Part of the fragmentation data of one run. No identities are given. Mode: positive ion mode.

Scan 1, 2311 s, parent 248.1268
77.0345 3%
83.0626 12%
98.0623 6%
98.0997 26%
99.0525 8%
124.0842 26%
125.0926 22%
126.0881 17%
148.0814 14%
149.0887 5%
168.0950 5%
189.1103 12%
194.0732 5%
230.1022 6%
230.1386 100%

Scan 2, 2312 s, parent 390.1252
73.0482 10%
150.0423 2%
224.9232 5%
251.9653 15%
252.9586 23%
267.0031 18%
268.0026 27%
269.0027 71%
283.0517 25%
357.0372 7%
357.0685 100%

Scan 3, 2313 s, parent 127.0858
54.0355 3%
57.9377 100%
59.9342 82%
67.0536 14%
81.0471 16%
85.0761 8%
85.9335 8%
98.9661 74%

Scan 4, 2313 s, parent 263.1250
86.0630 100%
105.0679 28%
136.9689 95%
245.1175 84%

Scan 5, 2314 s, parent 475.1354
80.9508 3%
149.0220 100%

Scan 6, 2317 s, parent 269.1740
58.0641 40%
67.0598 43%
79.0600 23%
80.9506 37%
160.0922 100%

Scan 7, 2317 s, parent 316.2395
69.0705 24%
75.0527 13%
80.9486 87%
82.9438 13%
86.1017 13%
298.2265 100%

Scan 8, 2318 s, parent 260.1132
91.0540 15%
136.0808 75%
188.1100 22%
188.1182 66%
219.1810 24%
242.1455 100%

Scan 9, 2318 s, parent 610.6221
73.0493 14%
147.0684 17%
207.0292 5%
221.0788 38%
248.9795 8%
256.8096 8%
258.8189 8%
265.0193 6%
266.9815 6%
266.9976 30%
267.9941 4%
281.0372 8%
281.0544 25%
281.3058 20%
282.2737 25%
299.0674 4%
299.2920 15%
309.3337 15%
310.3063 25%
310.3184 3%
311.2873 12%
326.9641 7%
355.0757 100%
356.0697 5%
356.0869 7%
400.9800 22%
401.0003 10%
415.0455 22%
565.5538 62%
565.5847 27%

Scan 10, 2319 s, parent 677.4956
399.3785 78%
659.5588 100%

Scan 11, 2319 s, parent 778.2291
73.0466 6%
207.0282 24%
221.0916 25%
225.0564 31%
266.9970 14%
267.0142 21%
268.0033 14%
268.9965 74%
281.0447 100%
281.0762 28%
282.0672 21%
283.0322 28%
283.0536 11%
341.0273 8%
342.0340 8%
343.0116 56%
355.0629 79%
355.0809 57%
356.0809 47%
357.0613 89%
357.0855 24%
370.7432 24%
371.1079 78%
373.0912 25%
373.1031 54%
429.0813 78%
431.0815 80%
446.1079 35%
447.1145 62%
505.1029 9%
778.2228 12%

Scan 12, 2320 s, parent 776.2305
73.0495 10%
147.0626 12%
149.0480 7%
207.0325 19%
221.0798 8%
223.0620 7%
223.0732 8%
254.8210 3%
265.0210 5%
266.9994 39%
281.0497 75%
283.0494 3%
297.0750 7%
297.0860 15%
324.9769 4%
341.0201 64%
355.0711 97%
371.1006 100%
371.1346 3%
415.0368 16%
429.0866 46%
445.1212 48%
457.3499 4%
503.1096 36%
519.1117 2%
519.1401 9%
668.5142 5%
741.1368 4%
776.2323 22%

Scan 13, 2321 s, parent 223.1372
121.0061 6%
132.0700 6%
133.0132 23%
149.0260 55%
160.9533 19%
162.9684 19%
191.0024 100%
207.0277 76%
207.0405 22%

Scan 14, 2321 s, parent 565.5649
80.9454 3%
281.2914 22%
282.2809 85%
299.2948 6%
299.3104 13%
309.3196 39%
310.3083 100%
327.3438 19%
565.5642 90%

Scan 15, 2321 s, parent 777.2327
73.0500 19%
207.0308 18%
223.0627 26%
265.0199 13%
266.9981 23%
267.9951 31%
281.0518 68%
282.0509 27%
282.0757 13%
297.0890 17%
341.0084 41%
341.0274 58%
342.0156 60%
354.9309 15%
355.0456 21%
355.0664 100%
356.0643 52%
356.0823 11%
371.0931 30%
371.1142 25%
372.0996 80%
429.0646 12%
429.0945 44%
430.0606 8%
430.0960 28%
445.1138 12%
445.1336 36%
446.1241 88%
504.0903 35%
504.1187 45%
520.1396 13%
577.3746 19%
605.4052 19%
742.1824 27%
760.4034 22%
777.2216 56%

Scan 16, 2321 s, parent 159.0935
56.0154 16%
57.9382 100%
69.0146 4%
72.0467 29%
98.9633 5%
104.0467 22%
114.0670 45%
117.0506 17%
126.9644 18%
144.0655 44%

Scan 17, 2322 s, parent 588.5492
588.3935 5%
588.4233 4%
588.4722 14%
588.5471 100%
588.5852 14%

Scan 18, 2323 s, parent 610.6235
147.0692 3%
207.0334 6%
221.0772 12%
221.0971 2%
256.8160 4%
266.9906 17%
281.0580 35%
281.2930 13%
282.2806 30%
299.3044 12%
310.3124 29%
327.3228 10%
355.0707 100%
356.0686 8%
415.0386 3%
565.5468 32%
565.5604 16%
565.5764 32%

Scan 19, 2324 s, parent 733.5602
105.0649 1%
733.5594 100%

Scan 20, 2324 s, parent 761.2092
73.0476 3%
147.0666 29%
148.0618 10%
207.0263 12%
221.0826 24%
223.0751 12%
224.0626 12%
267.0018 46%
281.0493 81%
282.0498 82%
283.0463 48%
328.9539 37%
341.0107 30%
342.0187 7%
355.0587 15%
355.0711 76%
356.0546 23%
356.0673 42%
371.0964 19%
371.1161 23%
372.0954 23%
504.1120 73%
505.0930 100%
506.0999 9%
506.1222 9%

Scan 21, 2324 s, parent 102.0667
58.0673 100%
72.0799 7%
74.0955 14%

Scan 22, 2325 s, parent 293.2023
91.0574 100%
183.0383 9%
201.0449 37%

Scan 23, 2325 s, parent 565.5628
242.9394 8%
281.2961 31%
282.2753 70%
299.3107 9%
309.3157 12%
310.3138 100%
327.3367 12%

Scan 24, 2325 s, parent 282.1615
59.0525 14%
80.9487 100%
107.9758 26%

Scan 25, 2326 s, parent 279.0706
57.0722 2%
65.0410 4%
77.0404 5%
93.0335 4%
121.0292 11%
149.0230 100%
154.0787 4%
171.0337 5%
173.0535 10%
201.0440 61%

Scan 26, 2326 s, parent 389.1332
73.0498 18%
74.0500 3%
207.0344 4%
249.9782 6%
250.9761 4%
251.9580 14%
251.9763 21%
266.0215 12%
266.9995 18%
267.9946 53%
282.0568 14%
356.0691 100%
372.1083 20%

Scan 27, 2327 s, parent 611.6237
73.0506 11%
147.0674 19%
221.0868 31%
266.9983 25%
281.0438 16%
281.0610 31%
281.2847 21%
282.0248 16%
282.0533 26%
282.2844 81%
300.2977 5%
310.3126 33%
311.3116 34%
327.3203 11%
328.3398 11%
355.0779 100%
355.2834 6%
356.0683 53%
357.0573 6%
385.9505 6%
566.5477 37%
566.5569 42%
566.5808 34%
566.6014 15%
578.1111 30%
593.5550 91%

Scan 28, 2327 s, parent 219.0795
53.0463 3%
77.0371 8%
84.0813 13%
105.0694 5%
115.0532 15%
130.0675 10%
145.0975 11%
157.1049 11%
173.1107 12%
201.1279 100%
203.1501 65%

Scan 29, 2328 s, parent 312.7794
57.0704 32%
60.0872 58%
80.9482 100%
82.9496 31%
91.0582 8%
196.8613 24%

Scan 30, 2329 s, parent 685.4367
73.0491 17%
147.0720 9%
207.0339 31%
208.0267 25%
221.0833 19%
222.0900 18%
251.9687 6%
266.9915 6%
267.0048 9%
267.9828 8%
268.0060 10%
281.0403 5%
281.0557 13%
282.0467 25%
324.9823 22%
341.0152 69%
341.0364 11%
342.0114 54%
342.0320 14%
355.0564 12%
355.0812 16%
356.0768 33%
359.0280 2%
400.9946 4%
401.0080 7%
401.9835 14%
429.0728 11%
429.0893 54%
430.0931 100%
430.1150 4%
580.5857 3%
685.4351 84%

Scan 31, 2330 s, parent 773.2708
207.0310 76%
221.0743 31%
221.0839 100%
222.0834 71%
281.0471 45%
281.0540 69%
282.0440 6%
295.1025 68%
296.0892 6%
296.1038 6%
369.1347 41%
370.1183 53%
773.2796 29%

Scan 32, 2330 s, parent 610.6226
73.0492 9%
221.0826 8%
221.0927 5%
266.9951 14%
267.0202 2%
281.0449 10%
281.0520 5%
281.0681 3%
281.2934 15%
282.0426 2%
282.2778 57%
283.2668 2%
299.3051 11%
299.3178 9%
309.3172 30%
310.3065 54%
326.9629 4%
327.3318 20%
355.0441 3%
355.0722 42%
355.1028 2%
400.9691 4%
547.5446 7%
565.5633 100%
577.1249 6%
592.5751 6%
592.6072 14%

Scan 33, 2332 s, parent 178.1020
65.0382 5%
91.0532 82%
109.0062 14%
135.0112 31%
149.0319 16%
162.0339 100%

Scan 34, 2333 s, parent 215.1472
128.0607 10%
170.0968 100%
187.1128 17%
187.1224 70%

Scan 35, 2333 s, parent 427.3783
97.0673 10%
121.1034 6%
139.1135 41%
185.1167 100%

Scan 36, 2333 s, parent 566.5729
281.3081 9%
282.2687 13%
282.2974 51%
283.2794 38%
283.2963 7%
310.3024 46%
310.3252 23%
311.3117 100%
328.3408 5%
566.5774 19%

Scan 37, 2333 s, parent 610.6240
147.0656 5%
196.8560 3%
266.9946 24%
281.0470 37%
281.2919 36%
282.2780 71%
282.3055 7%
291.9097 10%
299.2975 5%
310.3123 100%
327.3161 21%
327.3455 17%
355.0685 91%
384.9720 4%
565.5411 23%
565.5751 97%
577.1185 5%

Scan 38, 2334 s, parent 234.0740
84.0851 4%
216.1199 100%
216.1354 13%

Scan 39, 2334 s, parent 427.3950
69.0739 5%
81.0701 4%
107.0831 3%
121.1020 9%
139.1164 36%
185.1169 100%

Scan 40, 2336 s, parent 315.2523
80.9447 18%
80.9506 100%
82.9509 37%

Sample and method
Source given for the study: vinegar
Acquired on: Agilent 5977B,  TripleTOF5600
Material: commercial vinegar
Data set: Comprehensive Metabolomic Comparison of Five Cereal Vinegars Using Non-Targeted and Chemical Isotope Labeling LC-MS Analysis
